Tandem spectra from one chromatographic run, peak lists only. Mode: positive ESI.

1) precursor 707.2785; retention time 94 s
strong (>30%): 365.139 366.139
medium (5-30%): 267.166 281.106 287.902 320.010 337.095 357.211 367.785 388.909 395.116 407.051 448.998 450.106 476.919 480.908 498.002 505.200 516.174 563.281 572.904 580.216 613.271 659.467
weak (<5%): 366.867 372.332

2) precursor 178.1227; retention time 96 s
strong (>30%): 88.015 98.070 109.063 115.897 135.941 142.952 178.125
medium (5-30%): 125.959 158.965 161.118

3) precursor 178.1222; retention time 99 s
strong (>30%): 178.122
medium (5-30%): 91.052 105.034 112.081 119.051 133.084 137.074 147.040 159.964 160.100

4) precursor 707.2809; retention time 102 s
strong (>30%): 365.136
medium (5-30%): 233.021 233.082 239.087 249.887 267.059 267.159 275.014 293.266 358.994 360.932 361.072 361.185 364.947 365.790 366.144 367.141 417.195 421.020 451.102 452.923 468.913 494.119 515.037 516.138 533.029 549.096 551.997 574.899 579.986 583.438 639.010
weak (<5%): 110.047 268.106 354.043 438.363

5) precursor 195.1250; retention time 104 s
strong (>30%): 120.053 120.932 135.064 151.044 151.100 163.029 164.989 179.062 180.109 183.015 185.091

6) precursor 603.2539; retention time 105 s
strong (>30%): 130.883 160.989 166.094 219.034 261.108 267.059 290.055 337.111 349.112 365.139 365.197 366.140 402.942 406.104 412.717 448.126 460.143 468.036 491.361 585.514
medium (5-30%): 163.984 255.092 262.131 286.047 290.082 291.109 365.433 367.145 390.970 417.094 435.093 453.186 527.061 550.037 565.236 601.294

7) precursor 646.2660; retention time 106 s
strong (>30%): 149.059 315.121 337.103
medium (5-30%): 106.039 149.935 150.060 151.196 167.045 201.075 204.933 230.154 256.978 267.120 284.120 295.165 307.159 308.146 316.121 317.126 332.145 333.152 333.208 335.312 338.122 348.062 365.144 373.045 388.039 436.957 455.109 461.953 475.024 499.022 589.016 609.305 644.272

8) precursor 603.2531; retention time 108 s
strong (>30%): 365.134
medium (5-30%): 127.086 185.091 187.071 234.076 261.113 276.119 286.067 289.148 291.143 292.120 293.127 312.200 337.111 340.927 348.960 366.147 367.171 374.117 383.036 409.046 458.074 469.124 491.185 530.984 535.059 569.094 595.285
weak (<5%): 131.019 136.029 580.110

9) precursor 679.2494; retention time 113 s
strong (>30%): 337.105 365.135
medium (5-30%): 338.107 366.140 367.141
weak (<5%): 75.915 106.031 149.062 163.081 221.198 238.739 248.005 250.940 254.185 256.975 261.873 295.045 303.917 326.992 336.988 338.058 338.201 339.002 340.105 364.335 367.201 371.085 414.993 415.309 421.150 423.135 498.010 523.038 548.113 550.918 576.883

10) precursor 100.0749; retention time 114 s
strong (>30%): 100.036 100.075
medium (5-30%): 100.114

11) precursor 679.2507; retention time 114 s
strong (>30%): 337.105 365.135
medium (5-30%): 338.106 366.140 367.138
weak (<5%): 110.922 122.153 149.057 231.095 244.104 247.201 273.164 297.173 302.114 305.051 321.113 333.672 339.108 362.187 363.180 365.704 375.159 383.977 385.135 429.880 431.089 438.958 464.006 469.107 469.964 484.891 494.034 503.682 578.163 676.037 677.226

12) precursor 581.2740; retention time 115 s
strong (>30%): 235.043 265.142 266.142 267.156 273.030 300.924 337.104 338.107
medium (5-30%): 160.989 206.101 226.118 241.036 267.114 319.200 340.112 344.223 355.170 365.146 367.140 374.028 375.048 395.155 408.061 411.107 417.036 418.735 439.016 444.187 445.181 453.084 477.322 485.163 486.118 505.155 511.043 563.257

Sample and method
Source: Homo sapiens
Acquired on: maXis
Preparation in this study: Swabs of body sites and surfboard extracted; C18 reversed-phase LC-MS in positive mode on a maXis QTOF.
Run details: method: C18 reversed phase, positive mode, maXis
Study: Surferbiome Ireland
Keywords: surfer, american gut
